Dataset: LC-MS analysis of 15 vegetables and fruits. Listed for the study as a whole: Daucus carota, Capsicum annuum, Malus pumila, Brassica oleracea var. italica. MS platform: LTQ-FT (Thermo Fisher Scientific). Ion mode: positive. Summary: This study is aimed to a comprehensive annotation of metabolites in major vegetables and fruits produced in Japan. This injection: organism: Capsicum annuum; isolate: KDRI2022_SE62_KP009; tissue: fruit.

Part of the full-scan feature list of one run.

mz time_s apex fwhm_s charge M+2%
964.826 2515 1.9e4 76 - -
446.159 2521 6.8e4 17 - -
635.233 2521 4.8e4 28 - -
538.274 2521 2.1e4 39 - -
366.202 2526 1.2e5 23 - -
394.197 2526 4.8e4 27 - -
912.427 2526 4.8e4 17 - -
634.228 2538 7.2e4 38 - -
380.218 2538 3.0e4 22 - -
829.200 2538 2.8e4 44 - -
465.213 2538 2.6e4 21 - -
857.343 2544 1.2e5 27 1 -
839.327 2544 3.6e4 34 - -
364.196 2544 2.8e4 74 - -
389.217 2544 2.3e4 38 - -
492.303 2548 5.9e4 20 - -
447.245 2548 5.5e4 24 - -
663.627 2548 3.1e4 25 2 -
937.464 2548 2.8e4 24 - -
632.275 2548 2.4e4 19 - -
962.243 2548 1.9e4 84 - -
348.273 2548 1.8e4 42 - -
406.240 2548 1.3e4 38 - -
336.191 2553 1.4e5 19 1 -
808.323 2553 8.1e4 17 - -
343.154 2559 1.6e5 17 1 -
505.207 2559 1.3e5 17 1 -
325.143 2559 8.6e4 17 - -
611.160 2559 4.7e4 17 - -
614.299 2559 2.9e4 38 - -
835.364 2562 9.8e4 16 - -
530.136 2562 7.1e4 20 - -
391.233 2562 5.6e4 20 - -
436.290 2562 3.8e4 15 - -
288.126 2562 3.6e4 20 - -
746.404 2562 3.4e4 24 - -
528.207 2562 1.3e4 15 - -
670.704 2562 1.2e4 57 - -
373.222 2566 4.8e4 20 - -
467.159 2566 2.8e4 19 - -
659.318 2566 2.4e4 30 - -
667.633 2566 2.1e4 19 - -
535.275 2569 1.3e5 15 1 -
231.170 2569 4.8e4 15 - -
667.387 2569 2.4e4 22 - -
816.447 2574 8.6e4 16 - -
716.182 2574 6.4e4 16 - -
378.176 2577 1.1e5 20 - -
389.216 2577 5.6e4 16 - -
743.270 2577 3.6e4 15 - -
321.144 2577 3.0e4 16 - -
926.351 2577 1.6e4 15 - -
399.105 2577 1.6e4 15 - -
720.248 2577 1.4e4 16 - -
747.406 2577 1.2e4 23 - -
618.294 2581 1.0e5 17 - -
336.191 2581 8.1e4 21 1 -
608.385 2581 7.2e4 15 - -
446.159 2581 1.8e4 17 - -
340.124 2585 1.4e5 26 1 8
443.134 2585 4.1e4 17 - -
329.159 2585 2.3e4 34 - -
347.170 2585 2.0e4 21 - -
392.228 2585 1.7e4 31 - -
385.125 2585 1.5e4 26 - -
369.152 2585 1.4e4 17 - -
600.375 2589 6.8e4 24 - -
441.307 2589 6.2e4 22 - -
959.681 2589 1.3e4 43 - -
614.287 2595 2.4e4 28 - -
579.220 2595 1.1e4 20 - -
304.121 2600 7.9e4 28 - -
315.102 2600 6.4e4 16 - -
502.210 2600 4.9e4 29 - -
335.115 2600 4.1e4 21 - -
739.390 2600 3.2e4 21 - -
659.334 2600 2.3e4 33 - -
535.108 2605 1.0e5 22 - -
345.154 2605 3.9e4 22 - -
311.149 2605 1.1e4 84 - -
292.157 2610 7.6e4 43 - -
595.202 2610 5.3e4 17 - -
630.239 2610 3.8e4 17 - -
888.418 2610 2.9e4 32 - -
964.822 2617 1.9e4 41 - -
318.181 2623 1.2e5 15 - -
759.423 2623 8.4e4 21 - -
227.164 2623 5.1e4 15 - -
427.174 2623 4.5e4 15 - -
209.154 2623 2.2e4 32 - -
450.271 2623 1.9e4 21 - -
757.399 2627 1.4e5 25 1 -
652.411 2627 6.3e4 13 - -
1058.505 2627 5.1e4 19 - -
262.111 2627 5.1e4 18 - -
611.342 2627 4.9e4 19 - -
405.213 2627 2.8e4 25 - -
448.160 2627 1.4e4 21 - -
503.219 2627 1.3e4 47 - -
1023.473 2632 3.8e4 46 - -
321.145 2636 2.6e4 18 - -
450.179 2640 1.3e5 24 1 -
448.123 2640 7.8e4 20 - -
401.120 2640 5.5e4 21 - -
286.111 2640 4.9e4 20 - -
962.242 2640 1.9e4 50 - -
856.414 2640 1.2e4 40 - -
839.330 2646 1.5e5 16 - -
380.191 2646 1.5e5 25 1 -
385.146 2646 6.3e4 25 - -
363.165 2646 6.1e4 26 - -
408.223 2646 5.3e4 25 - -
955.308 2646 3.9e4 25 - -
309.133 2646 3.6e4 21 - -
201.112 2646 2.6e4 21 - -
925.391 2646 2.4e4 51 - -
907.372 2646 1.7e4 28 - -
777.428 2646 1.5e4 25 - -
627.336 2651 1.2e5 25 2 -
775.412 2651 2.6e4 60 - -
888.423 2656 9.6e4 38 - -
706.277 2656 7.3e4 19 - -
321.108 2656 3.2e4 19 - -
829.202 2661 4.9e4 17 - -
345.154 2665 1.3e5 22 1 -
748.642 2665 2.3e4 84 - -
759.404 2665 1.2e4 27 - -
452.195 2669 2.7e4 27 - -
1058.494 2669 1.6e4 27 - -
791.404 2673 6.7e4 18 - -
798.304 2673 3.1e4 26 - -
739.387 2673 2.9e4 28 - -
609.221 2678 4.0e4 19 - -
708.343 2678 2.4e4 27 - -
425.287 2678 1.2e4 60 - -
636.244 2683 9.0e4 15 - -
496.258 2683 6.7e4 15 - -
839.331 2683 5.5e4 20 - -
465.103 2683 5.3e4 15 - -
843.096 2683 4.8e4 55 - -
684.277 2683 4.4e4 18 - -
1110.538 2683 2.9e4 22 - -
613.689 2683 2.7e4 100 - -
394.908 2683 1.4e4 27 - -
463.124 2688 9.7e4 15 - -
363.164 2688 6.1e4 23 - -
569.188 2688 6.1e4 15 - -
675.750 2688 4.5e4 218 - -
612.645 2688 4.5e4 128 - -
309.133 2688 3.3e4 27 - -
260.131 2688 2.4e4 27 - -
959.673 2688 2.1e4 73 - -
408.223 2688 1.9e4 20 - -
847.073 2688 1.7e4 24 - -
317.211 2690 8.4e4 17 - -
515.285 2690 6.4e4 17 - -
699.320 2690 5.8e4 37 1 -
722.394 2690 5.3e4 17 - -
715.294 2690 4.8e4 45 - -
299.200 2690 4.4e4 17 - -
811.271 2690 4.4e4 39 - -
649.215 2690 3.7e4 12 - -
747.088 2690 3.3e4 215 - -
642.321 2690 3.2e4 32 - -
335.221 2690 2.6e4 17 - -
499.281 2690 2.5e4 32 - -
1226.627 2690 2.2e4 21 - -
661.334 2690 1.9e4 54 - -
839.164 2690 1.5e4 87 - -
1030.413 2693 6.7e4 16 - -
674.592 2693 6.1e4 12 - -
564.240 2693 4.5e4 12 - -
674.841 2693 4.4e4 12 - -
701.283 2693 2.2e4 37 - -
955.375 2693 1.4e4 23 - -
921.377 2695 8.8e4 16 1 -
793.421 2695 7.7e4 18 1 -
292.157 2695 3.7e4 39 - -
640.372 2695 2.4e4 17 - -
1205.540 2695 2.3e4 36 - -
335.146 2700 1.0e5 16 - -
780.360 2700 4.3e4 19 - -
1250.526 2700 2.0e4 18 - -
540.245 2706 6.5e4 19 - -
523.217 2706 6.0e4 19 - -
219.101 2706 5.1e4 21 - -
237.112 2706 3.6e4 19 - -
429.214 2706 1.8e4 14 - -
358.146 2709 1.6e4 32 - -
465.232 2709 1.6e4 26 - -
498.278 2712 1.2e5 20 - -
649.260 2712 1.1e5 12 1 -
641.318 2712 8.2e4 39 - -
443.243 2712 7.5e4 20 1 -
660.332 2712 5.9e4 54 - -
535.193 2712 5.8e4 14 - -
623.306 2712 5.4e4 20 1 -
679.344 2712 4.5e4 20 - -
646.808 2712 4.1e4 11 - -
701.295 2712 2.8e4 11 - -
